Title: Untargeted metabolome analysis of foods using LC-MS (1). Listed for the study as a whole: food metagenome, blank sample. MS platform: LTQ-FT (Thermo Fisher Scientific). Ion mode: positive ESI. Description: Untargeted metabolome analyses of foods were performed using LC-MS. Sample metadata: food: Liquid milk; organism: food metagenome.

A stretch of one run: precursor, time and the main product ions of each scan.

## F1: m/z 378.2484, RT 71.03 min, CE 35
* 112.935 = 0.14
* 126.892 = 0.20
* 134.877 = 0.09
* 144.931 = 0.20
* 188.915 = 0.12
* 216.931 = 0.11
* 249.163 = 0.25
* 289.116 = 0.13
* 291.298 = 0.49
* 313.083 = 0.09
* 329.183 = 0.31
* 332.208 = 0.23
* 337.001 = 0.14
* 342.341 = 0.28
* 343.155 = 0.39
* 346.893 = 0.09
* 360.257 = 1.00
* 361.423 = 0.50

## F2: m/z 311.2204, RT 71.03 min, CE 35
* 104.973 = 0.02
* 108.845 = 0.03
* 111.101 = 0.01
* 127.140 = 0.01
* 145.102 = 0.02
* 197.073 = 0.02
* 223.249 = 0.02
* 225.216 = 0.02
* 239.229 = 0.04
* 251.164 = 0.08
* 261.919 = 0.02
* 265.221 = 0.03
* 267.243 = 0.01
* 269.251 = 0.01
* 273.205 = 0.01
* 275.244 = 0.09
* 279.831 = 0.01
* 293.113 = 1.00

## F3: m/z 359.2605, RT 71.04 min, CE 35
* 179.141 = 0.14
* 233.119 = 0.02
* 251.169 = 0.11
* 259.049 = 0.02
* 291.014 = 0.02
* 310.308 = 0.03
* 313.130 = 0.03
* 314.048 = 0.04
* 323.369 = 0.07
* 328.083 = 0.01
* 341.275 = 1.00
* 342.128 = 0.04

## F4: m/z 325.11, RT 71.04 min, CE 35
* 127.128 = 0.02
* 160.811 = 0.01
* 163.137 = 0.02
* 212.038 = 0.04
* 213.130 = 0.03
* 258.727 = 0.01
* 268.124 = 1.00
* 269.237 = 0.86
* 271.064 = 0.02
* 282.099 = 0.01
* 285.013 = 0.01
* 288.966 = 0.13
* 291.100 = 0.02
* 296.795 = 0.02
* 307.225 = 0.28

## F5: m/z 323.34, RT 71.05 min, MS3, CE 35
* 117.149 = 0.19
* 124.674 = 0.11
* 133.280 = 0.14
* 141.468 = 0.11
* 153.119 = 0.12
* 168.975 = 0.25
* 181.034 = 1.00
* 183.111 = 0.49
* 209.191 = 0.17
* 245.243 = 0.43
* 247.218 = 1.00
* 267.108 = 0.07
* 279.285 = 0.13
* 292.747 = 0.14
* 303.444 = 0.09
* 305.199 = 0.72

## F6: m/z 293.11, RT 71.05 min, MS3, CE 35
* 123.084 = 0.36
* 135.111 = 0.30
* 137.140 = 0.11
* 145.247 = 0.20
* 192.759 = 0.44
* 257.429 = 0.23
* 275.332 = 1.00

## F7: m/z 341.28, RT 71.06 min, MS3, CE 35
* 129.070 = 0.07
* 201.441 = 0.18
* 212.910 = 0.07
* 219.098 = 0.18
* 233.148 = 0.19
* 247.325 = 0.34
* 323.221 = 1.00

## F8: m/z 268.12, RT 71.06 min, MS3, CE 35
* 212.059 = 1.00
* 252.066 = 0.02
* 265.383 = 0.03

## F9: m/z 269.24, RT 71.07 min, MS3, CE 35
* 212.262 = 0.37
* 213.148 = 1.00
* 253.232 = 0.19

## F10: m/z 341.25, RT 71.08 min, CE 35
* 121.035 = 0.01
* 135.136 = 0.03
* 157.069 = 0.01
* 163.124 = 0.01
* 187.001 = 0.03
* 189.243 = 0.01
* 205.227 = 0.02
* 235.223 = 0.02
* 247.302 = 0.07
* 279.310 = 0.02
* 281.225 = 0.02
* 283.096 = 0.02
* 295.017 = 0.03
* 299.076 = 0.03
* 305.217 = 0.05
* 323.266 = 1.00

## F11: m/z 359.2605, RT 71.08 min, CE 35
* 177.132 = 0.02
* 186.988 = 0.02
* 241.742 = 0.02
* 251.124 = 0.07
* 251.777 = 0.01
* 265.256 = 0.13
* 313.015 = 0.12
* 323.251 = 0.09
* 341.267 = 1.00
* 342.301 = 0.04

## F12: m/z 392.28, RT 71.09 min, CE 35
* 112.977 = 0.13
* 149.010 = 1.00
* 150.059 = 0.57
* 157.168 = 0.22
* 167.071 = 0.71
* 167.928 = 0.57
* 169.026 = 0.43
* 210.939 = 0.21
* 249.204 = 0.13
* 279.011 = 0.91
* 279.896 = 0.49
* 311.195 = 0.19
* 339.126 = 0.26
* 343.178 = 0.53
* 361.119 = 0.27
* 364.197 = 0.14
* 374.091 = 0.98
* 374.983 = 0.15

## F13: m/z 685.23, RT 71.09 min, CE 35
* 443.118 = 0.25
* 478.510 = 1.00
* 502.920 = 0.86
* 597.020 = 0.20
* 608.242 = 0.13
* 648.982 = 0.34
* 667.471 = 0.09
* 680.179 = 0.61

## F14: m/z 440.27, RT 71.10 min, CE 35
* 309.218 = 0.29
* 365.339 = 0.34
* 405.464 = 0.14
* 422.079 = 0.43
* 431.459 = 1.00

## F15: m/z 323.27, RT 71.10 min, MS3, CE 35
* 116.840 = 0.19
* 135.083 = 0.16
* 168.998 = 0.40
* 182.971 = 0.24
* 187.230 = 0.24
* 193.153 = 0.18
* 196.906 = 0.52
* 199.120 = 0.33
* 205.147 = 0.27
* 245.234 = 0.65
* 247.355 = 0.27
* 253.144 = 0.15
* 267.152 = 0.49
* 277.104 = 0.13
* 281.224 = 0.33
* 295.287 = 0.22
* 305.319 = 1.00
* 313.930 = 0.18

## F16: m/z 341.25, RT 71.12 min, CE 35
* 106.953 = 0.01
* 135.171 = 0.06
* 146.922 = 0.04
* 161.076 = 0.04
* 174.956 = 0.01
* 203.219 = 0.03
* 245.036 = 0.02
* 247.230 = 0.03
* 258.854 = 0.02
* 271.202 = 0.01
* 299.162 = 0.06
* 300.170 = 0.01
* 305.117 = 0.05
* 323.288 = 1.00

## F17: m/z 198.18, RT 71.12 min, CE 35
* 70.910 = 0.14
* 81.014 = 0.89
* 83.019 = 0.56
* 84.978 = 0.17
* 92.923 = 0.55
* 97.038 = 1.00
* 106.886 = 0.53
* 108.981 = 0.35
* 111.011 = 0.50
* 114.084 = 0.19
* 121.010 = 0.77
* 123.012 = 0.18
* 124.073 = 0.22
* 157.026 = 0.39
* 170.163 = 0.24
* 180.191 = 0.41
* 181.040 = 0.52
* 185.803 = 0.19

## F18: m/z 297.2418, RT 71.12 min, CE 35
* 94.998 = 0.02
* 139.064 = 0.03
* 154.870 = 0.02
* 169.134 = 0.03
* 182.963 = 0.03
* 188.877 = 0.03
* 194.868 = 0.02
* 196.843 = 0.06
* 203.235 = 0.02
* 211.145 = 0.03
* 215.237 = 0.01
* 219.269 = 0.03
* 223.021 = 0.03
* 233.208 = 0.02
* 239.081 = 0.08
* 251.183 = 0.02
* 261.086 = 0.06
* 279.267 = 1.00

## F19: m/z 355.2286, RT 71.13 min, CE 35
* 133.149 = 0.02
* 189.182 = 0.01
* 212.896 = 0.03
* 227.140 = 0.01
* 231.197 = 0.02
* 243.164 = 0.01
* 245.147 = 0.08
* 253.278 = 0.03
* 263.187 = 0.08
* 297.056 = 0.01
* 316.163 = 0.04
* 321.289 = 0.07
* 339.337 = 1.00
* 340.279 = 0.03

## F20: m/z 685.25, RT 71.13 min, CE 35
* 381.105 = 0.33
* 386.162 = 0.39
* 412.444 = 0.23
* 422.266 = 1.00
* 501.164 = 0.41
* 557.245 = 0.19
* 568.605 = 0.55
* 607.121 = 0.75
* 666.424 = 0.30

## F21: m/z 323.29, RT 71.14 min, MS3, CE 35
* 104.473 = 0.28
* 161.005 = 0.41
* 169.104 = 0.11
* 177.386 = 0.49
* 183.101 = 0.15
* 197.000 = 0.14
* 199.046 = 0.08
* 205.212 = 0.10
* 215.611 = 0.18
* 225.318 = 0.17
* 227.340 = 0.10
* 245.260 = 0.60
* 247.318 = 0.70
* 251.173 = 0.26
* 281.294 = 0.11
* 287.554 = 0.13
* 295.520 = 0.16
* 305.351 = 1.00

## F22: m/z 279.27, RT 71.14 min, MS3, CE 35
* 94.981 = 0.17
* 122.905 = 0.17
* 125.240 = 0.09
* 136.805 = 0.57
* 138.635 = 0.15
* 168.824 = 0.24
* 203.429 = 0.38
* 221.023 = 0.07
* 243.176 = 0.11
* 261.237 = 1.00

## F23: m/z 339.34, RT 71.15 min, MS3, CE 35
* 121.209 = 0.06
* 131.076 = 0.04
* 145.060 = 0.06
* 158.999 = 0.09
* 160.845 = 0.04
* 172.969 = 0.03
* 179.096 = 0.06
* 189.354 = 0.10
* 212.977 = 0.09
* 215.290 = 0.04
* 245.369 = 0.14
* 259.198 = 0.04
* 283.338 = 0.26
* 289.414 = 0.07
* 311.306 = 0.06
* 321.250 = 1.00

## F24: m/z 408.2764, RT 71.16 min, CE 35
* 139.171 = 0.07
* 146.987 = 0.14
* 166.895 = 0.08
* 174.846 = 0.07
* 183.120 = 0.06
* 230.829 = 0.10
* 251.055 = 0.06
* 255.006 = 0.08
* 287.206 = 0.15
* 302.316 = 0.29
* 341.149 = 0.08
* 355.086 = 0.27
* 359.175 = 0.80
* 363.206 = 0.12
* 366.838 = 0.23
* 390.480 = 1.00
* 392.902 = 0.06
* 399.891 = 0.24

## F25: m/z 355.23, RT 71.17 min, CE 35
* 130.969 = 0.03
* 133.132 = 0.03
* 147.061 = 0.01
* 167.122 = 0.03
* 201.069 = 0.01
* 211.030 = 0.02
* 213.177 = 0.01
* 239.082 = 0.03
* 242.971 = 0.02
* 257.229 = 0.02
* 265.140 = 0.02
* 296.961 = 0.01
* 299.198 = 0.04
* 311.913 = 0.03
* 313.881 = 0.01
* 319.174 = 0.03
* 331.901 = 0.01
* 337.246 = 1.00

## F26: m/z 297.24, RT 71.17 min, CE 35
* 121.025 = 0.01
* 123.117 = 0.05
* 150.964 = 0.02
* 153.026 = 0.02
* 166.805 = 0.01
* 169.148 = 0.02
* 177.179 = 0.02
* 182.995 = 0.02
* 189.061 = 0.02
* 195.165 = 0.03
* 196.975 = 0.10
* 211.111 = 0.04
* 232.855 = 0.02
* 237.128 = 0.03
* 239.093 = 0.07
* 261.317 = 0.06
* 279.153 = 1.00
* 279.859 = 0.03

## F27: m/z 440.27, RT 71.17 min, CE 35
* 141.033 = 0.68
* 180.953 = 0.26
* 248.125 = 0.43
* 249.257 = 0.90
* 293.232 = 0.83
* 294.776 = 0.53
* 353.759 = 0.36
* 376.889 = 0.21
* 382.379 = 0.35
* 386.877 = 0.70
* 395.310 = 0.53
* 422.199 = 0.62
* 423.452 = 1.00

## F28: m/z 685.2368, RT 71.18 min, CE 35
* 351.332 = 1.00
* 444.250 = 0.56
* 481.807 = 0.18
* 505.402 = 0.85
* 585.091 = 0.25
* 648.989 = 0.34
* 667.258 = 0.28
* 668.360 = 0.40

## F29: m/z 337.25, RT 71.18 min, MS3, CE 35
* 111.106 = 0.07
* 131.168 = 0.06
* 137.145 = 0.08
* 161.161 = 0.09
* 173.285 = 0.09
* 179.215 = 0.06
* 195.317 = 0.16
* 199.556 = 0.09
* 243.099 = 0.31
* 251.322 = 0.16
* 259.556 = 0.08
* 281.145 = 0.09
* 283.547 = 0.12
* 319.355 = 1.00

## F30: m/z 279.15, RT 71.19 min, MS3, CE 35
* 80.889 = 0.37
* 108.968 = 0.70
* 121.006 = 0.70
* 133.132 = 0.41
* 139.177 = 1.00
* 165.325 = 0.64
* 177.357 = 0.36
* 203.270 = 0.48
* 221.275 = 0.51
* 223.093 = 0.40
* 235.242 = 0.30
* 261.092 = 0.29
